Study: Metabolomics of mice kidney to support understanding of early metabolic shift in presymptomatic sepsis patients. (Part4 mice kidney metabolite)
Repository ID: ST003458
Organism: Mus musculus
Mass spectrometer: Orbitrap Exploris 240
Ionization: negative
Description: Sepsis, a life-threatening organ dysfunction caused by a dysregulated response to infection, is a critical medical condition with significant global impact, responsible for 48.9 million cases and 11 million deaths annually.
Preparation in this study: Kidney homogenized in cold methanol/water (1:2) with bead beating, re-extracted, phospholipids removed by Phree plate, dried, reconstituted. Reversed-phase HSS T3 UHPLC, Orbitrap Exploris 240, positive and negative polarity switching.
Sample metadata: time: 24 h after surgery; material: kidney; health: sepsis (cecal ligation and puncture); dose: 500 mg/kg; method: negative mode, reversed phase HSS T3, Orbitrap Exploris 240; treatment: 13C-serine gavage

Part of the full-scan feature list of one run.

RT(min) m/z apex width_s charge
0.15 221.842 1.5e5 17 -
0.16 207.837 6.5e5 15 -
0.16 219.845 2.4e5 17 -
0.16 197.808 1.7e5 13 -
0.16 195.811 1.5e5 12 -
0.19 137.899 5.0e5 8 -
0.19 203.886 1.0e5 17 -
0.19 148.879 1.0e5 13 -
0.21 163.847 2.8e5 15 -
0.22 205.840 6.2e5 14 -
0.22 161.850 2.6e5 16 -
0.22 187.874 2.1e5 13 -
0.22 123.878 1.1e5 13 -
0.23 209.834 2.4e5 14 -
0.24 213.873 9.8e4 13 -
0.25 167.928 2.4e5 19 -
0.26 219.863 1.9e5 14 -
0.26 189.871 1.4e5 13 -
0.26 91.912 1.2e5 11 -
0.26 238.875 1.0e5 13 -
0.28 213.915 1.3e5 18 -
0.28 143.884 9.5e4 13 -
0.29 123.902 1.8e5 13 -
0.29 133.907 1.4e5 9 -
0.30 463.794 1.2e5 45 -
0.32 170.941 3.2e5 46 -
0.32 656.715 3.1e5 9 1
0.32 233.931 1.7e5 51 -
0.32 154.947 1.6e5 42 -
0.32 152.979 1.2e5 24 -
0.34 511.793 2.6e5 16 1
0.34 348.859 2.6e5 42 -
0.34 465.787 2.6e5 13 1
0.35 231.932 7.3e5 45 -
0.35 187.942 5.7e5 45 -
0.35 112.986 5.1e5 6 -
0.35 239.903 2.2e5 21 -
0.35 274.859 1.0e5 28 1
0.35 362.875 1.0e5 9 1
0.35 453.786 9.4e4 14 1
0.36 336.859 6.3e5 6 1
0.36 180.900 3.2e5 14 -
0.36 98.907 3.2e5 9 -
0.36 344.866 2.7e5 10 1
0.36 307.856 2.4e5 20 -
0.36 136.910 2.3e5 10 -
0.36 308.864 2.0e5 6 -
0.36 326.830 2.0e5 8 1
0.36 144.943 1.7e5 9 -
0.36 494.790 1.6e5 9 1
0.36 461.795 1.4e5 24 -
0.36 126.881 1.4e5 15 -
0.36 170.871 1.3e5 19 -
0.36 349.868 1.2e5 8 1
0.36 100.905 1.1e5 7 -
0.36 182.897 1.1e5 7 -
0.36 554.720 9.8e4 6 1
0.36 416.797 9.5e4 14 1
0.36 334.864 9.2e4 6 -
0.37 196.941 1.2e5 33 -
0.37 197.940 1.1e5 32 -
0.38 334.838 1.1e5 19 1
0.39 157.872 3.7e5 20 -
0.41 155.874 5.8e5 20 -
0.41 136.863 3.7e5 19 -
0.42 112.986 5.6e5 7 1
0.42 159.869 1.0e5 19 -
0.55 315.864 1.0e5 47 -
0.61 129.936 2.3e5 20 -
0.61 100.934 2.2e5 23 -
0.61 123.878 1.1e5 33 -
0.61 197.808 9.6e4 30 -
0.65 116.929 2.1e5 15 -
0.68 209.834 1.7e5 32 -
0.69 187.874 2.1e5 35 -
0.71 163.847 2.0e5 32 -
0.74 129.867 1.5e5 33 -
0.75 112.986 6.6e5 5 -
0.81 137.899 6.4e5 28 -
0.81 197.902 6.1e5 40 -
0.81 116.929 2.5e5 7 -
0.81 161.850 2.1e5 31 -
0.81 199.899 2.1e5 51 -
0.81 213.873 1.1e5 33 -
0.81 148.879 1.1e5 35 -
0.82 189.871 1.4e5 33 -
0.85 116.929 2.5e5 3 -
0.85 219.863 1.8e5 34 -
0.85 223.902 1.5e5 36 -
0.85 143.884 1.1e5 32 -
0.85 275.919 9.0e4 28 -
0.86 207.837 4.9e5 31 -
0.87 303.913 9.0e4 27 -
0.90 153.913 1.8e5 39 -
0.90 293.885 1.0e5 25 -
0.92 162.839 1.6e5 7 -
0.92 126.881 1.1e5 8 -
0.93 112.986 7.1e5 5 -
0.93 160.842 1.6e5 8 -
0.95 205.840 4.9e5 31 -
0.96 248.904 1.0e5 38 -
0.98 238.875 1.4e5 32 -
0.99 246.965 1.2e5 2 -
1.00 134.988 4.5e5 4 -
1.00 256.955 2.1e5 3 -
1.00 150.983 1.0e5 3 -
1.00 210.950 9.1e4 3 -
1.01 163.941 3.2e5 50 -
1.01 179.936 2.2e5 50 -
1.01 143.935 1.7e5 53 -
1.01 275.906 1.2e5 4 -
1.01 173.926 1.1e5 6 -
1.02 402.917 5.5e5 3 1
1.02 418.894 4.8e5 3 1
1.02 312.903 3.8e5 2 -
1.02 302.874 3.8e5 3 1
1.02 131.984 3.3e5 3 1
1.02 320.886 2.8e5 4 1
1.02 306.869 2.8e5 3 1
1.02 314.900 2.2e5 2 -
1.02 434.869 2.1e5 3 -
1.02 316.898 1.7e5 2 -
1.02 532.875 1.7e5 3 1
1.02 548.851 1.7e5 3 1
1.02 386.939 1.6e5 3 -
1.02 110.943 1.5e5 3 -
1.02 274.879 1.4e5 3 -
1.02 325.880 1.3e5 3 -
1.02 516.897 1.2e5 3 -
1.02 306.908 1.2e5 4 -
1.02 276.876 1.1e5 3 1
1.02 102.989 1.1e5 3 -
1.02 328.880 1.0e5 2 -
1.03 154.933 1.4e5 3 -
1.03 144.904 1.2e5 3 -
1.03 327.877 1.0e5 3 -
1.03 294.880 9.9e4 4 -
1.03 100.914 9.6e4 3 -
1.04 134.875 2.2e5 3 -
1.04 180.862 1.2e5 3 -
1.04 178.865 1.0e5 3 -
1.06 625.186 2.7e5 3 -
1.07 226.966 1.1e5 3 -
1.08 145.098 6.6e5 3 -
1.08 259.022 2.6e5 5 -
1.08 242.944 1.4e5 3 -
1.08 258.916 1.2e5 3 -
1.08 394.891 1.1e5 4 -
1.08 84.991 9.2e4 3 -
1.09 186.939 7.0e5 3 -
1.09 232.944 5.8e5 3 -
1.09 232.902 5.1e5 3 -
1.09 300.890 3.8e5 3 -
1.09 198.918 3.8e5 3 -
1.09 176.936 3.1e5 3 -
1.09 194.946 1.8e5 4 -
1.09 344.854 1.6e5 3 -
1.09 272.898 1.6e5 2 -
1.09 146.946 1.5e5 3 -
1.09 332.880 1.5e5 3 -
1.09 98.974 1.3e5 3 -
1.11 170.902 5.1e5 3 -
1.11 276.972 2.4e5 3 -
1.12 171.006 5.9e5 5 -
1.12 183.963 5.1e5 2 -
1.12 209.834 4.0e5 3 -
1.12 163.847 3.9e5 3 -
1.12 161.850 3.8e5 3 -
1.12 166.833 3.6e5 3 -
1.12 132.946 3.4e5 3 -
1.12 125.873 3.4e5 4 -
1.12 120.013 2.1e5 3 -
1.12 201.071 2.0e5 3 -
1.12 165.844 1.7e5 3 -
1.12 258.038 1.5e5 5 -
1.12 161.045 1.1e5 4 -
1.12 216.135 1.1e5 5 -
1.12 215.868 1.1e5 5 -
1.12 138.860 9.7e4 5 -
1.12 203.074 9.4e4 4 -
1.13 136.863 5.3e5 7 -
1.13 243.966 4.9e5 3 -
1.13 191.995 3.7e5 3 -
1.13 79.957 3.3e5 3 -
1.13 199.937 1.7e5 3 -
1.13 273.000 1.5e5 2 -
1.13 107.045 1.5e5 3 -
1.13 203.087 1.3e5 5 -
1.13 168.944 1.1e5 2 -
1.13 307.151 1.1e5 4 -
1.14 113.024 7.2e5 3 -
1.14 131.035 6.6e5 3 -
1.14 131.046 6.4e5 4 -
1.14 318.050 4.0e5 3 -
1.14 499.051 3.8e5 2 -
1.14 88.040 3.3e5 5 -
1.14 146.046 3.2e5 3 -
1.14 257.982 3.2e5 3 -
1.14 175.025 3.1e5 3 -
1.14 221.984 2.8e5 3 -
